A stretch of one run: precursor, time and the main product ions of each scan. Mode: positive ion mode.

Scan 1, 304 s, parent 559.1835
499.0035 (100%);
540.9800 (32%);
348.9569 (29%);
499.9989 (28%);
365.0462 (19%);
542.0041 (15%);
338.9794 (15%);
339.9714 (8%);
218.9780 (8%);
349.9110 (7%);
360.1305 (7%);
366.9281 (6%);
543.0328 (6%);
496.9713 (5%)

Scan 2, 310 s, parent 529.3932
322.9510 (100%);
511.0048 (40%);
485.0646 (29%);
323.9497 (22%);
310.9956 (16%);
511.9622 (11%);
294.9749 (9%);
483.0241 (7%);
470.0090 (6%);
486.0129 (6%);
299.0269 (6%);
218.9603 (5%);
484.0492 (5%);
501.0275 (4%)

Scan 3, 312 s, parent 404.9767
387.1525 (100%);
263.0989 (19%);
388.1714 (17%);
247.1180 (12%);
349.0406 (9%);
385.0804 (9%);
363.0843 (8%)

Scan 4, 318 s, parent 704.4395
531.0425 (100%);
529.0675 (92%);
532.0475 (35%);
530.0507 (31%);
513.0444 (12%);
533.0579 (8%);
493.0320 (5%);
514.0015 (4%)

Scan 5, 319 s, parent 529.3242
322.9846 (100%);
520.1326 (92%);
511.9717 (72%);
511.0499 (71%);
485.0281 (63%);
310.9680 (55%);
323.9649 (35%);
520.6821 (34%);
506.0625 (32%);
513.0619 (31%);
521.2540 (31%);
467.0810 (27%);
229.1811 (25%);
452.0362 (25%);
498.2389 (24%);
509.1450 (23%);
453.0443 (23%);
493.8645 (22%);
242.9906 (21%);
468.1952 (20%);
440.9295 (19%);
434.8723 (19%);
485.8866 (19%);
487.1739 (19%);
445.9918 (17%);
450.0402 (17%);
428.8585 (16%);
501.0419 (16%);
502.0844 (16%);
506.6788 (15%);
398.8968 (15%);
408.9279 (15%);
495.0769 (15%);
442.1469 (15%);
341.9938 (15%);
343.0019 (15%)

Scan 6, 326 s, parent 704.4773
531.0645 (100%);
529.0553 (88%);
530.0686 (38%);
532.0538 (29%);
513.0748 (14%);
685.0026 (14%);
533.0672 (8%);
686.0742 (7%);
439.1234 (6%);
686.9528 (5%);
493.0059 (5%);
485.0094 (4%);
514.0381 (4%)

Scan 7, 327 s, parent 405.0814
247.1221 (100%);
265.1257 (52%);
387.1656 (45%);
359.1895 (22%);
251.1012 (19%);
248.1412 (12%);
263.1629 (9%);
388.1796 (8%);
266.1147 (7%);
341.2003 (5%);
360.1542 (5%)

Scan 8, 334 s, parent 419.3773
363.0693 (100%);
362.1266 (18%);
364.0692 (15%);
324.0796 (7%);
307.0187 (4%)

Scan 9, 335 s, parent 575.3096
531.0403 (100%);
513.0271 (55%);
514.0344 (24%);
532.0320 (20%);
485.0778 (16%);
486.1388 (7%);
515.0741 (6%);
558.9807 (5%)

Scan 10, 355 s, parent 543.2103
525.0601 (100%);
324.9849 (48%);
463.1124 (44%);
526.0460 (31%);
305.1631 (13%);
464.1176 (13%);
507.0444 (13%);
488.9724 (13%);
471.0591 (12%);
527.0211 (11%);
326.0073 (10%);
515.0244 (10%);
499.0369 (10%);
508.0731 (8%);
481.0379 (8%);
498.0755 (5%);
501.1199 (5%);
448.0593 (5%);
524.0701 (4%);
490.0060 (4%)

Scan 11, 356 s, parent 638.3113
621.2617 (100%);
620.0179 (79%);
622.1004 (44%);
558.0426 (27%);
619.0771 (21%);
601.9957 (16%);
559.9794 (15%);
559.0371 (10%);
478.0291 (9%);
504.0026 (9%);
540.0438 (8%);
603.0265 (8%);
593.0522 (7%);
577.0453 (7%);
601.1893 (6%);
544.9421 (5%);
585.0529 (5%);
523.0764 (4%)

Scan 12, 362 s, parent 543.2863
324.9857 (100%);
325.9609 (20%);
499.0430 (12%);
515.0374 (9%);
279.0144 (8%);
524.9961 (6%)

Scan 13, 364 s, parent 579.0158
455.4950 (100%);
543.0213 (72%);
569.9535 (61%);
560.9985 (57%);
455.9836 (51%);
570.4482 (37%);
570.9608 (28%);
559.0170 (24%);
562.0272 (20%);
544.0243 (20%);
515.0460 (20%);
299.0101 (18%);
571.4492 (17%);
313.9649 (16%);
456.4854 (11%);
569.4447 (11%);
323.0165 (11%);
346.9550 (10%);
525.0377 (10%);
548.9249 (8%);
545.0757 (7%);
560.0391 (7%);
454.5258 (7%);
563.0153 (7%);
516.1010 (7%);
496.9987 (6%);
526.0558 (6%);
334.9542 (6%);
541.1121 (6%);
569.0151 (5%);
541.9658 (5%);
177.0432 (5%);
532.9650 (4%);
497.9536 (4%)

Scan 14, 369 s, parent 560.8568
500.9503 (100%);
543.0066 (91%);
325.0044 (72%);
515.0035 (54%);
499.0452 (46%);
497.0421 (42%);
543.9722 (27%);
325.9462 (18%);
453.0829 (18%);
497.9389 (17%);
501.9903 (16%);
471.1216 (16%);
222.9468 (12%);
473.0183 (12%);
558.9662 (12%);
515.9850 (11%);
499.9553 (11%);
459.0355 (10%);
525.0186 (10%);
480.8967 (10%);
454.0753 (9%);
444.9962 (8%);
487.0379 (8%);
517.1046 (8%);
473.9837 (7%);
322.9259 (7%);
312.9074 (7%);
472.0008 (7%);
541.0604 (7%);
338.9052 (6%);
482.1059 (6%);
525.9841 (5%);
526.9911 (5%);
218.9770 (5%);
541.9814 (4%)

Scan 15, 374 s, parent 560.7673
543.0304 (100%);
515.0075 (69%);
324.9781 (67%);
523.0135 (40%);
497.0523 (38%);
541.0304 (34%);
544.0339 (33%);
525.0148 (33%);
500.9808 (28%);
499.0298 (27%);
481.0504 (19%);
516.0493 (17%);
526.9664 (16%);
313.0333 (15%);
471.1148 (14%);
495.0594 (13%);
500.1151 (13%);
541.9919 (13%);
523.9790 (12%);
498.0083 (12%);
525.9925 (11%);
453.0502 (11%);
509.9807 (9%);
530.9985 (9%);
260.9663 (9%);
323.0117 (9%);
502.0311 (8%);
517.0350 (8%);
299.0310 (7%);
311.0568 (7%);
508.9990 (7%);
469.0280 (7%);
479.0982 (6%);
244.9744 (6%);
455.0757 (6%);
338.9598 (6%)

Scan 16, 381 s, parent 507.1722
463.0706 (100%);
464.0703 (30%);
489.0700 (20%);
465.0566 (11%);
397.0662 (6%);
423.0492 (6%);
490.0575 (6%)

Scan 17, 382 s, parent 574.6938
555.0444 (100%);
556.9862 (51%);
556.0223 (29%);
511.0693 (21%);
546.9835 (17%);
558.0006 (13%);
529.0608 (12%);
531.0467 (8%);
512.0780 (8%);
536.9879 (7%);
512.9562 (4%)

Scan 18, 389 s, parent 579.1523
533.0234 (100%);
560.9927 (77%);
517.0382 (44%);
560.0457 (34%);
534.0216 (31%);
471.0832 (29%);
543.0579 (23%);
562.0323 (22%);
499.0562 (19%);
515.0161 (18%);
473.1625 (15%);
488.9815 (13%);
518.0722 (13%);
516.0403 (11%);
519.0127 (10%);
490.1536 (9%);
361.0516 (9%);
500.0776 (8%);
472.1226 (8%);
535.0286 (7%);
563.0327 (7%);
491.0815 (7%);
550.9143 (6%);
559.2580 (6%);
544.1077 (6%);
548.0001 (6%);
477.0747 (6%);
339.9166 (5%);
501.0666 (5%);
565.9596 (5%);
488.0496 (5%);
459.0225 (5%);
474.0562 (5%);
503.0287 (5%);
525.0153 (5%);
547.1519 (5%)

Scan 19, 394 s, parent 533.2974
515.0242 (100%);
497.0004 (82%);
471.0394 (52%);
453.0978 (44%);
284.9994 (40%);
489.0777 (29%);
497.9996 (27%);
516.0224 (27%);
487.0680 (26%);
472.0920 (11%);
454.0512 (10%);
490.0551 (10%);
488.0744 (9%);
312.9651 (9%);
286.0511 (8%);
499.0028 (8%);
514.0776 (8%);
469.0821 (6%);
470.0009 (5%);
516.9639 (5%);
473.0301 (4%)

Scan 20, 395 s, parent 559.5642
541.0353 (100%);
542.0121 (39%);
543.0243 (19%);
513.0712 (13%)

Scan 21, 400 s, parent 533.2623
515.0202 (100%);
497.0186 (85%);
471.0825 (44%);
284.9854 (42%);
516.0077 (42%);
489.0400 (42%);
453.0489 (36%);
498.0845 (27%);
473.0460 (24%);
487.0524 (21%);
517.0532 (17%);
514.1125 (17%);
454.0737 (14%);
472.0345 (13%);
469.0577 (13%);
488.0250 (10%);
490.0655 (9%);
285.9750 (9%);
491.0942 (8%);
470.0952 (7%);
449.0874 (7%);
431.0490 (6%);
313.0609 (6%);
513.2059 (6%);
499.0707 (6%);
425.0811 (5%);
455.0070 (4%)

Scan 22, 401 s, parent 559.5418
541.0143 (100%);
543.0317 (47%);
508.9996 (36%);
309.0049 (35%);
542.0204 (26%);
517.0964 (24%);
529.0467 (16%);
509.9975 (14%);
513.0183 (13%);
501.0558 (12%);
515.0804 (10%);
481.9638 (7%);
499.0234 (7%);
338.9926 (7%);
514.0374 (7%);
260.9450 (7%);
510.9212 (6%);
524.9994 (6%);
473.1248 (5%);
533.1365 (5%);
497.0369 (4%);
459.1180 (4%);
525.9686 (4%)

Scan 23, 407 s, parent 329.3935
311.1624 (100%);
293.1530 (51%);
312.1786 (20%);
273.1380 (16%);
187.1665 (16%);
189.1554 (11%);
283.1922 (11%);
275.1657 (11%);
247.0951 (9%);
185.1363 (8%);
294.1236 (8%);
147.0869 (8%);
251.0628 (8%);
221.0698 (7%);
265.1436 (7%);
145.1024 (7%);
255.1598 (6%);
161.1400 (6%);
233.0720 (6%);
203.0700 (6%);
133.1140 (5%);
119.1120 (5%);
287.1620 (5%);
237.0898 (5%);
141.0301 (5%);
159.0940 (4%);
105.1122 (4%)

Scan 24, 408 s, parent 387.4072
229.1185 (100%);
369.2216 (31%);
230.1382 (11%);
247.1033 (10%);
163.0101 (8%);
370.2005 (5%)

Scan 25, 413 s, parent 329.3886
311.1471 (100%);
293.1663 (44%);
273.1272 (19%);
312.1442 (17%);
187.1177 (15%);
189.1286 (15%);
255.1350 (13%);
147.1236 (11%);
251.1380 (10%);
201.1476 (9%);
247.0997 (9%);
294.1144 (7%);
145.0864 (7%);
269.1111 (7%);
237.1366 (7%);
275.1097 (6%);
119.0995 (5%);
283.1608 (5%);
203.1299 (4%);
109.1218 (4%);
265.1879 (4%);
221.0688 (4%);
274.1376 (4%);
123.1383 (4%)

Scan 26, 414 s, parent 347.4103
329.1827 (100%);
330.1588 (21%);
311.2193 (11%)

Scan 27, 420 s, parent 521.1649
503.0139 (100%);
502.0498 (34%);
504.0565 (33%);
287.0011 (29%);
433.0706 (12%);
477.1051 (11%);
505.0333 (8%);
485.0766 (7%);
288.0192 (7%);
459.0597 (7%);
486.9897 (5%);
478.1301 (4%);
434.0264 (4%)

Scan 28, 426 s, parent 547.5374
529.0382 (100%);
531.0049 (76%);
503.0737 (33%);
530.0530 (31%);
485.0878 (27%);
442.0656 (10%);
457.0772 (10%);
486.0612 (10%);
487.0186 (7%);
273.0733 (5%);
443.0552 (5%);
325.0443 (5%);
505.0686 (5%);
502.0222 (5%);
483.0822 (5%)

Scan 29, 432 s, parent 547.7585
531.0019 (100%);
529.0724 (79%);
485.0578 (34%);
530.0582 (31%);
503.1048 (19%);
273.0352 (18%);
513.0443 (13%);
487.0803 (13%);
469.1173 (10%);
486.1397 (5%);
457.0600 (4%);
502.0863 (4%);
274.0627 (4%)

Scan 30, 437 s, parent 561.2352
542.9881 (100%);
515.0449 (92%);
525.0212 (90%);
340.9738 (51%);
497.0359 (42%);
543.9955 (35%);
526.0275 (31%);
517.0537 (30%);
516.0450 (29%);
501.0667 (25%);
498.0712 (22%);
499.0381 (17%);
312.9950 (11%);
203.0546 (10%);
489.0287 (8%);
527.0674 (8%);
500.0395 (8%);
545.0204 (7%);
502.0132 (6%);
542.0264 (6%);
366.9757 (5%);
503.0461 (5%);
339.0158 (5%)

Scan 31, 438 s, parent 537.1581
265.0358 (100%);
519.0037 (86%);
272.9993 (48%);
491.0108 (41%);
520.0544 (26%);
217.0226 (20%);
491.9740 (20%);
451.0370 (17%);
449.0821 (16%);
493.0301 (15%);
475.0638 (13%);
473.0051 (10%);
244.9748 (9%);
477.0917 (9%);
494.0076 (8%);
218.0112 (8%);
419.0327 (7%);
200.9992 (6%);
448.0914 (6%);
458.9888 (6%);
433.0839 (6%);
495.0484 (6%);
274.2290 (6%);
518.0121 (6%);
521.0536 (5%);
219.0108 (5%);
232.0832 (5%);
421.0912 (5%);
476.0782 (5%);
265.9559 (5%);
494.2795 (5%);
429.0846 (5%);
247.9281 (5%);
202.9115 (5%);
487.9184 (4%);
508.0758 (4%)

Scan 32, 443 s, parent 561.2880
543.0184 (100%);
515.0356 (79%);
525.0202 (66%);
517.0603 (43%);
545.0051 (33%);
497.0371 (31%);
340.9936 (30%);
544.0370 (27%);
501.0515 (27%);
516.0309 (21%);
499.0102 (20%);
526.0377 (15%);
518.0602 (10%);
498.0461 (9%);
312.9888 (8%);
519.0971 (8%);
533.0002 (7%);
527.0072 (7%);
203.1083 (7%);
500.0775 (7%);
502.0287 (6%);
341.9630 (6%);
366.9958 (5%);
481.0395 (5%);
271.0314 (4%)

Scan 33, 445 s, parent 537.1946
492.0579 (100%);
265.0082 (98%);
519.0183 (58%);
491.0547 (44%);
272.9819 (39%);
451.0299 (25%);
517.9943 (22%);
493.0515 (22%);
449.0576 (19%);
266.0277 (17%);
501.1617 (14%);
246.9568 (13%);
450.0339 (12%);
494.0504 (11%);
217.0292 (11%);
489.0817 (10%);
500.1034 (9%);
474.9565 (9%);
520.1144 (9%);
219.0845 (9%);
403.0710 (9%);
452.0768 (9%);
175.0609 (8%);
274.0104 (8%);
458.0050 (8%);
456.9637 (8%);
505.0297 (7%);
475.0910 (6%);
203.0084 (6%);
459.1109 (6%);
419.1703 (6%);
518.5946 (6%);
477.9914 (6%);
391.1805 (6%);
437.1951 (6%);
495.0991 (6%)

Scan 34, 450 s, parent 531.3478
259.0090 (100%);
273.0063 (40%);
217.0395 (18%);
445.0696 (17%);
259.9984 (15%);
513.0385 (12%);
466.9871 (8%);
485.0162 (8%);
273.9607 (7%);
469.0239 (5%);
446.0274 (5%);
487.0496 (4%);
514.0416 (4%)

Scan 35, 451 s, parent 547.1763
273.0375 (100%);
529.0421 (95%);
275.0287 (81%);
501.0592 (35%);
205.0298 (25%);
530.0335 (24%);
286.9620 (23%);
519.0852 (21%);
510.9759 (21%);
518.0294 (20%);
315.0242 (18%);
300.9986 (18%);
528.0281 (18%);
270.9698 (17%);
246.0320 (17%);
216.9343 (15%);
247.0153 (14%);
502.1064 (14%);
485.0832 (12%);
276.0134 (11%);
203.0529 (10%);
298.9954 (10%);
313.0591 (10%);
273.9842 (9%);
473.0458 (9%);
245.0028 (9%);
520.0398 (9%);
299.9560 (9%);
503.0250 (9%);
482.9732 (8%);
204.0433 (8%);
512.0533 (8%);
505.1227 (8%);
531.0443 (7%);
461.0482 (7%);
257.0103 (7%)

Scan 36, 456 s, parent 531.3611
259.0098 (100%);
272.9772 (35%);
512.9880 (18%);
217.0274 (17%);
445.0446 (16%);
260.0204 (15%);
274.0218 (6%);
245.0099 (6%);
484.9965 (6%);
515.0245 (5%);
514.0476 (5%);
467.0326 (5%);
487.0574 (5%)

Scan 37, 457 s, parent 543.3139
245.0157 (100%);
299.0159 (84%);
524.9856 (39%);
515.0200 (38%);
203.0105 (34%);
501.0459 (18%);
297.0374 (18%);
299.9929 (17%);
524.0292 (14%);
516.0261 (12%);
174.9842 (12%);
245.9927 (11%);
507.0107 (8%);
527.0127 (8%);
526.0403 (7%);
204.0052 (6%);
496.9992 (6%);
297.9982 (5%);
497.9859 (4%);
516.9924 (4%);
499.1064 (4%)

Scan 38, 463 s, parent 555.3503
527.0374 (100%);
527.9996 (37%);
437.0516 (16%);
483.0712 (15%);
451.0378 (14%);
469.0550 (12%);
513.0297 (9%);
511.0334 (9%);
441.0687 (8%);
484.0693 (7%);
512.0358 (7%);
528.9852 (6%);
470.0518 (5%);
540.0098 (5%)

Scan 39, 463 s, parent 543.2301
501.0791 (100%);
299.0057 (44%);
524.0260 (44%);
244.9771 (41%);
525.0264 (33%);
527.0448 (19%);
515.0229 (14%);
203.0009 (13%);
296.9868 (11%);
507.0320 (9%);
246.0324 (9%);
175.0697 (8%);
526.0296 (8%);
497.9698 (8%);
299.9973 (7%);
523.0424 (6%);
298.0375 (4%)

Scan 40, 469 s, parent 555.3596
527.0392 (100%);
527.9977 (25%);
437.0524 (14%);
469.0836 (14%);
483.0625 (13%);
451.0435 (11%);
511.0563 (8%);
512.0222 (7%);
441.0380 (7%);
529.0225 (7%);
513.0168 (5%);
438.0141 (5%);
539.9822 (5%)

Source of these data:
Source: Fungi
MS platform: amaZon X
Preparation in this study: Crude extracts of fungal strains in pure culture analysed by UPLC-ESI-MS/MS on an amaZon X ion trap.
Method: UPLC-ESI-MS/MS, amaZon X
Setting: root endosphere isolate
Material: crude extract of pure fungal culture
Title: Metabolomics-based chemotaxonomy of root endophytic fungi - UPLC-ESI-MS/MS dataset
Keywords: Endophytes, Fungi
